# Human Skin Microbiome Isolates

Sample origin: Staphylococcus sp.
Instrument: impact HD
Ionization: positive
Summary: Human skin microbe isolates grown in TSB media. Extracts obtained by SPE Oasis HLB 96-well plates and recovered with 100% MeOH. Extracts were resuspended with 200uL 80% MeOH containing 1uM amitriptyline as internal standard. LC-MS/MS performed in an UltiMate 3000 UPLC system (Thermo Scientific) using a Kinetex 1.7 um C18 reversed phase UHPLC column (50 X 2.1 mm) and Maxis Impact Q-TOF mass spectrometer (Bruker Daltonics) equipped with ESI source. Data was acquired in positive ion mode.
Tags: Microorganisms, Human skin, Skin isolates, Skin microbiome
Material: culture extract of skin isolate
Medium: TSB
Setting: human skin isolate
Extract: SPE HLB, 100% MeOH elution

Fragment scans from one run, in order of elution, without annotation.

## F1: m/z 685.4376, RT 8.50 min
685.4374	100

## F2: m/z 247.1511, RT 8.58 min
124.0603	100
148.0625	25
107.0318	13
165.0900	6
125.0632	5
83.0280	5
189.0924	2

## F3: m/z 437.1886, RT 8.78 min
437.1879	100
90.9446	13
162.9744	9
435.2594	6
303.1071	5
371.1581	5
196.9704	5

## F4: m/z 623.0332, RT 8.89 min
540.0023	100
623.0287	83
477.9846	28
558.0131	26
475.9901	19
413.9722	17
393.9638	16
455.9833	15
289.9310	11
158.9423	9
541.0041	9
331.9421	9
415.9700	9
125.9673	7

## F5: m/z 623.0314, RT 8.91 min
540.0046	100
623.0317	93
558.0144	37
477.9855	36
475.9891	27
393.9625	26
455.9840	21
413.9695	18
415.9672	17
541.0087	15
331.9448	12
226.9322	9
351.9516	8
289.9295	8

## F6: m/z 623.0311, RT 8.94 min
540.0049	100
623.0301	96
477.9853	38
558.0136	34
393.9627	25
455.9830	21
475.9885	21
415.9647	19
331.9436	13
413.9774	12
541.0065	10
287.9332	10
289.9301	9
457.9743	8

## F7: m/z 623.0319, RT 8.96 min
540.0033	100
623.0314	71
558.0158	32
477.9875	25
455.9807	23
393.9625	20
475.9883	19
413.9691	13
351.9519	11
541.0025	9
331.9420	8
415.9689	8
289.9325	8
373.9572	7

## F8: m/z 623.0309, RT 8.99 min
540.0046	100
623.0320	87
477.9857	60
558.0143	30
475.9892	26
393.9634	18
415.9687	16
331.9434	15
455.9827	15
457.9789	14
289.9303	11
349.9525	11
413.9691	10
226.9348	10

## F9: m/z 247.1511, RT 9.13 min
124.0598	100
148.0623	26
107.0310	12
125.0630	11
165.0906	8
83.0280	5
189.0917	4
149.0639	3

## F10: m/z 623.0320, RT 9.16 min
540.0042	100
623.0320	95
477.9863	40
558.0157	37
455.9808	20
393.9641	19
475.9886	18
413.9699	16
415.9670	14
331.9439	12
351.9508	10
289.9331	7
541.0052	7
125.9649	7

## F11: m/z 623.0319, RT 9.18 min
623.0321	100
540.0035	97
477.9841	44
558.0146	38
393.9641	23
455.9832	22
475.9882	21
415.9668	18
413.9741	12
541.0050	12
331.9424	12
351.9490	8
457.9824	8
289.9288	7

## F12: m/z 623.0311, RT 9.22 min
623.0318	100
540.0041	94
477.9849	39
558.0140	28
475.9879	20
393.9648	19
455.9809	14
541.0073	11
415.9676	10
413.9720	9
331.9429	8
289.9292	7
351.9501	6
353.9464	6

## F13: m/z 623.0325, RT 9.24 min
540.0034	100
623.0312	86
477.9832	43
558.0132	28
393.9626	26
455.9826	21
475.9879	17
415.9677	14
331.9431	13
413.9716	12
289.9276	8
541.0096	8
351.9513	7
457.9847	7

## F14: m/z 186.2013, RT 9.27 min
186.2013	100
74.0619	12
72.0465	6
116.0282	5
156.1496	4
142.1347	4
184.0788	4

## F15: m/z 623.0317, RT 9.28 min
540.0042	100
623.0322	94
477.9854	48
558.0153	34
455.9822	27
475.9911	21
415.9656	18
393.9645	16
331.9438	14
413.9696	13
226.9346	11
289.9300	11
541.0062	9
351.9503	9

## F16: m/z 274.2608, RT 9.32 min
274.2600	100
256.2491	13
254.2337	13
88.0446	11
106.0570	6

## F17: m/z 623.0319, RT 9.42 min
540.0042	100
623.0308	86
477.9856	40
558.0154	36
475.9885	25
393.9634	24
455.9828	20
413.9715	18
415.9674	14
331.9443	13
351.9510	11
541.0067	10
289.9315	8
457.9808	7

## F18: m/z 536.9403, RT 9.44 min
263.1240	100
70.0300	31
129.0768	25
169.1120	20
226.1385	20
84.0477	16
264.1252	16
136.0506	15
326.1616	15
120.0513	13
197.1082	13
217.1152	13
389.1802	12
240.1183	12

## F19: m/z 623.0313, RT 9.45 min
540.0044	100
623.0316	73
477.9854	38
558.0154	32
393.9638	23
475.9890	23
455.9827	19
331.9432	15
413.9703	14
415.9666	14
541.0068	10
289.9322	8
351.9534	8
457.9787	7

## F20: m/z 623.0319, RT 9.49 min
540.0034	100
623.0311	95
477.9849	39
558.0154	30
475.9895	22
393.9634	22
455.9828	19
415.9657	14
413.9697	13
331.9448	10
541.0054	10
351.9514	8
289.9313	7
457.9773	5

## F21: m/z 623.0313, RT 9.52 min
540.0037	100
623.0315	94
477.9850	40
558.0138	31
393.9632	19
455.9822	18
475.9898	18
413.9713	15
415.9658	12
331.9427	10
541.0052	9
351.9505	7
457.9789	6
289.9306	6

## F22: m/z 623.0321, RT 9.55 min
540.0035	100
623.0312	89
477.9846	38
558.0156	32
393.9634	21
475.9892	21
455.9825	16
415.9663	13
413.9719	12
331.9439	12
541.0068	10
351.9498	7
457.9791	7
289.9302	5

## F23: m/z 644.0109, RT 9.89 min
644.0120	100
622.0291	14
197.1105	7
169.0766	7
211.1244	7
129.0753	6
86.0292	6
127.0609	6
171.0512	5
205.0181	5
115.0606	4

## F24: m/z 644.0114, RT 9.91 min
644.0085	100
622.0267	13
171.0559	7
211.1307	6
155.0592	6
129.0780	6
222.9871	5
72.0474	5
169.0717	5
84.0470	5

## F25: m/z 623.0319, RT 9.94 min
540.0038	100
623.0313	94
477.9846	39
558.0159	32
393.9629	21
475.9895	20
455.9832	18
415.9661	14
413.9703	13
331.9438	13
541.0061	11
351.9515	9
289.9313	7
457.9796	6

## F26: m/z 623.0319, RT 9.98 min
623.0312	100
540.0034	99
477.9846	38
558.0145	32
393.9627	21
475.9897	21
455.9820	18
415.9659	14
413.9711	14
331.9432	11
541.0051	10
351.9513	8
289.9304	7
457.9784	6

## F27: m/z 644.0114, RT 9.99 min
644.0101	100
622.0308	12
211.1237	8
197.1102	4

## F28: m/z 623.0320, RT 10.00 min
540.0036	100
623.0312	88
477.9847	40
558.0153	31
393.9636	25
455.9829	21
475.9896	21
413.9704	17
415.9664	15
331.9438	12
541.0056	9
351.9507	8
289.9302	7
457.9787	7
